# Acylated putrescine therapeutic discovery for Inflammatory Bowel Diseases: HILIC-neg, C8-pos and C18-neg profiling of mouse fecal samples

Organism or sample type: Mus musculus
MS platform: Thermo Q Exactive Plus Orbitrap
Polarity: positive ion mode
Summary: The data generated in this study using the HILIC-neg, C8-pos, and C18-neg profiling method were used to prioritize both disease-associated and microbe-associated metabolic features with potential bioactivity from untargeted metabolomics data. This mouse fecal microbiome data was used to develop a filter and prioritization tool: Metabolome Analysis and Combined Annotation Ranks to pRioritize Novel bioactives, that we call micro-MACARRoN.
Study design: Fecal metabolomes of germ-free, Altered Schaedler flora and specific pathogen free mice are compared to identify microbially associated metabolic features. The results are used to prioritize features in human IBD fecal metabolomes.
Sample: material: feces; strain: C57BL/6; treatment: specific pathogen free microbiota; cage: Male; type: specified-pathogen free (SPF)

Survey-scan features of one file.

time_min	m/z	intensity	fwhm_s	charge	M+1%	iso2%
12.19	665.623	3.1e5	4	1	57	-
12.20	228.933	3.5e5	194	-	-	-
12.20	227.183	3.5e5	328	-	-	-
12.20	661.589	3.2e5	4	1	50	-
12.22	948.781	2.7e5	4	1	74	25
12.22	852.801	1.3e6	4	1	61	-
12.22	857.757	5.3e5	5	1	58	-
12.24	713.621	6.6e5	6	1	54	18
12.25	933.789	8.8e5	4	1	69	-
12.28	383.367	1.5e6	5	1	34	5
12.32	831.723	1.3e6	4	1	63	19
12.32	853.704	1.1e6	4	1	58	17
12.32	431.352	8.1e5	4	1	34	-
12.32	883.773	5.6e5	4	1	63	21
12.32	842.775	4.1e5	4	1	63	22
12.32	852.697	2.7e5	4	-	-	-
12.32	878.818	1.2e6	4	1	66	21
12.32	847.731	3.1e5	3	1	70	22
12.38	710.681	9.7e5	5	1	54	15
12.38	399.399	6.6e5	4	1	36	5
12.38	679.639	5.6e5	4	1	50	15
12.38	717.595	4.6e5	5	1	57	17
12.39	675.605	1.1e6	5	1	54	-
12.40	670.650	6.6e5	5	1	50	-
12.42	909.789	1.0e6	5	1	69	20
12.43	918.849	2.5e5	4	-	-	-
12.45	424.402	5.3e5	9	1	14	-
12.46	423.399	1.5e6	9	-	-	-
12.46	727.636	4.9e5	5	1	52	18
12.47	722.681	3.7e5	5	1	53	-
12.49	914.704	2.6e5	6	1	59	-
12.51	930.849	9.4e5	4	1	65	22
12.51	689.621	4.2e5	5	-	-	-
12.51	684.666	3.7e5	4	-	-	-
12.51	935.804	5.0e5	5	1	76	26
12.58	885.788	5.7e5	4	1	63	18
12.59	880.833	9.9e5	4	1	68	21
12.61	677.621	3.0e5	5	-	-	-
12.63	956.864	3.2e5	5	1	66	25
12.64	920.859	7.9e5	4	1	72	28
12.65	925.814	5.3e5	4	1	71	26
12.68	906.849	2.7e5	5	1	68	25
12.71	699.685	2.8e5	5	-	-	-
12.72	399.399	3.1e5	5	1	33	-
12.72	698.682	5.6e5	5	-	-	-
12.72	703.637	8.8e5	5	1	56	15
12.79	932.865	3.6e5	5	1	69	-
12.80	928.833	4.1e5	5	-	-	-
12.81	922.874	9.9e5	4	1	72	27
12.81	927.829	6.4e5	5	-	-	-
12.86	270.243	2.5e5	188	-	-	-
12.94	353.266	3.8e5	122	-	-	-
12.95	908.864	3.9e5	6	-	-	-
12.95	913.820	2.5e5	6	-	-	-
12.97	909.868	2.6e5	6	1	35	-
13.16	408.309	7.1e5	136	-	-	-
13.16	376.297	2.5e5	110	-	-	-
13.17	381.297	3.1e5	122	-	-	-
13.21	278.245	4.2e5	121	-	-	-
13.21	296.921	3.1e5	217	-	-	-
13.25	910.838	5.5e5	4	1	70	29
13.25	915.793	3.6e5	4	1	73	26
13.26	370.387	4.7e5	152	-	-	-
13.34	317.324	2.9e5	240	-	-	-
13.34	480.851	2.6e5	79	-	-	-
13.35	993.877	8.2e5	5	-	-	-
13.35	1002.937	2.7e5	5	-	-	-
13.37	988.922	1.2e6	5	1	75	28
13.37	994.880	6.7e5	5	1	36	11
13.38	329.005	2.8e5	309	-	-	-
13.40	264.961	3.1e5	110	-	-	-
13.40	258.206	8.2e5	347	-	-	-
13.45	280.188	3.2e5	142	-	-	-
13.45	252.045	2.7e5	110	1	14	-
13.49	316.321	1.2e6	330	-	-	-
13.49	332.948	3.2e5	113	-	-	-
13.50	412.863	3.5e5	86	-	-	-
13.50	297.223	2.5e5	126	-	-	-
13.52	304.284	4.5e5	271	-	-	-
13.52	409.383	4.0e5	7	-	-	-
13.52	326.931	3.7e5	106	-	-	-
13.53	315.337	2.5e5	139	-	-	-
13.54	1004.953	3.1e5	4	1	70	29
13.54	327.008	3.0e5	297	-	-	-
13.54	990.937	1.5e6	5	1	77	31
13.54	995.892	1.0e6	5	1	81	-
13.54	1011.866	2.5e5	5	-	-	-
13.55	418.880	4.9e5	95	-	-	-
13.56	350.892	7.9e5	115	-	-	-
13.56	442.922	2.6e5	82	-	-	-
13.57	288.922	1.1e6	148	-	-	-
13.57	220.934	8.2e5	146	1	4	-
13.58	282.905	1.5e6	117	1	6	-
13.58	246.944	5.3e5	129	-	-	-
13.58	366.030	3.2e5	132	-	-	-
13.60	289.293	7.4e5	289	-	-	-
13.60	258.944	2.9e5	92	-	-	-
13.62	243.215	8.8e5	193	-	-	-
13.62	298.042	7.2e5	135	-	-	-
13.62	296.220	1.3e6	145	-	-	-
13.62	306.277	6.8e5	121	-	-	-
13.62	417.369	5.1e5	193	-	-	-
13.65	238.067	5.7e5	119	-	-	-
13.65	330.068	2.7e5	123	-	-	-
13.65	232.928	2.7e5	113	-	-	-
13.67	344.875	3.8e5	89	-	-	-
13.88	222.994	5.5e5	96	-	-	-
14.14	409.383	4.0e5	11	-	-	-
14.27	1062.942	3.3e5	10	-	-	-
14.29	1061.939	4.1e5	9	-	-	-
14.29	1070.999	2.8e5	6	1	101	43
14.41	228.933	4.1e5	8	1	7	-
14.41	282.905	4.3e5	7	-	-	-
14.42	296.921	2.8e5	9	1	6	-
